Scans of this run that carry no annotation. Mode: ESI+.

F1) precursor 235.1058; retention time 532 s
Ion m/z, height
111.0534, 21
151.0389, 52
152.0421, 3
235.1059, 100

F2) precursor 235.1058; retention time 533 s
Ion m/z, height
111.0535, 17
151.0390, 45
235.1060, 100

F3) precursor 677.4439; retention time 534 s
Ion m/z, height
677.4433, 100

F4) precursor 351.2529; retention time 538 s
Ion m/z, height
123.1165, 18
167.1428, 14
181.1221, 12
185.1164, 12
195.1740, 20
201.1634, 27
213.1271, 19
229.1582, 12
241.1947, 24
255.2103, 12
261.1844, 22
273.2208, 29
283.2051, 92
301.2157, 77
315.2311, 32
319.2261, 27
333.2419, 100
351.2552, 61

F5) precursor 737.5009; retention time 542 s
Ion m/z, height
737.4999, 100

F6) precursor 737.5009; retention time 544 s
Ion m/z, height
737.5010, 100
737.6638, 3

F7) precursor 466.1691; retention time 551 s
Ion m/z, height
89.0581, 9
133.0839, 7
248.0869, 14
249.0942, 12
262.1028, 22
263.1099, 15
276.1180, 7
303.1466, 6
304.1519, 11
364.1938, 7
383.1017, 6
421.1393, 9
426.1415, 8
438.1483, 16
439.1501, 71
444.1552, 58
461.1649, 8
462.1645, 100

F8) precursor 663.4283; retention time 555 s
Ion m/z, height
591.3728, 1
663.4291, 100

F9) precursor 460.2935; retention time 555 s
Ion m/z, height
236.1492, 11
442.3456, 8
460.2954, 100

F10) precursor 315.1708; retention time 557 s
Ion m/z, height
114.9613, 5
153.1024, 5
154.1086, 50
155.1122, 4
170.0857, 94
171.0893, 7
181.0867, 3
186.1650, 4
315.1711, 100

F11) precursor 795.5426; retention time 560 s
Ion m/z, height
795.5424, 100

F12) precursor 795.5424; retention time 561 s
Ion m/z, height
795.5424, 100

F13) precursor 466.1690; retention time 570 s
Ion m/z, height
233.0735, 5
247.0885, 8
261.1041, 5
303.1498, 12
327.0436, 6
382.0948, 5
420.1357, 14
425.1463, 6
438.1479, 100
443.1527, 35
448.2990, 8
461.1646, 49

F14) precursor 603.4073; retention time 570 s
Ion m/z, height
561.3610, 1
603.4069, 100

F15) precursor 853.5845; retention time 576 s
Ion m/z, height
853.5836, 100

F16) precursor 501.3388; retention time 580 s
Ion m/z, height
501.3382, 100

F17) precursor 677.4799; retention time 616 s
Ion m/z, height
677.4796, 100

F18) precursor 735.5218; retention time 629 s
Ion m/z, height
735.5218, 100
735.6332, 3
735.6848, 3

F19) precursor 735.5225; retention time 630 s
Ion m/z, height
735.5220, 100

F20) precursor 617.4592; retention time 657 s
Ion m/z, height
616.3738, 2
617.4590, 100

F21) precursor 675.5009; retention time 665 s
Ion m/z, height
675.4999, 100

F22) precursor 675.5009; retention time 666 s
Ion m/z, height
675.5002, 100

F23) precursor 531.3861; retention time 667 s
Ion m/z, height
530.4106, 31
531.3856, 100

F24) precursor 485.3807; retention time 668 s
Ion m/z, height
485.3808, 100

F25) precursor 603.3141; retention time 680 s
Ion m/z, height
483.3627, 4
484.3675, 1
521.3866, 1
523.3576, 1
603.3137, 100

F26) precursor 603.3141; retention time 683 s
Ion m/z, height
483.3663, 4
484.3679, 1
523.3577, 1
603.3141, 100

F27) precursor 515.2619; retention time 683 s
Ion m/z, height
142.9385, 1
395.3123, 3
515.2620, 100

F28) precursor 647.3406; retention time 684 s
Ion m/z, height
527.3917, 3
528.3928, 1
567.3829, 1
647.3401, 100

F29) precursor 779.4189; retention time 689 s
Ion m/z, height
659.4687, 2
660.4704, 1
779.4174, 100

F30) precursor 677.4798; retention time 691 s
Ion m/z, height
313.2347, 1
557.3932, 1
677.4799, 100

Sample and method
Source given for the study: environmental samples
Mass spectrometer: LTQ Orbitrap Elite
Setting: coastal air
Site: Border Field
Material: aerosol
Method: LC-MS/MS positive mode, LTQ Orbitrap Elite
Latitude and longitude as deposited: 32.54 N, 117.12 W
Project: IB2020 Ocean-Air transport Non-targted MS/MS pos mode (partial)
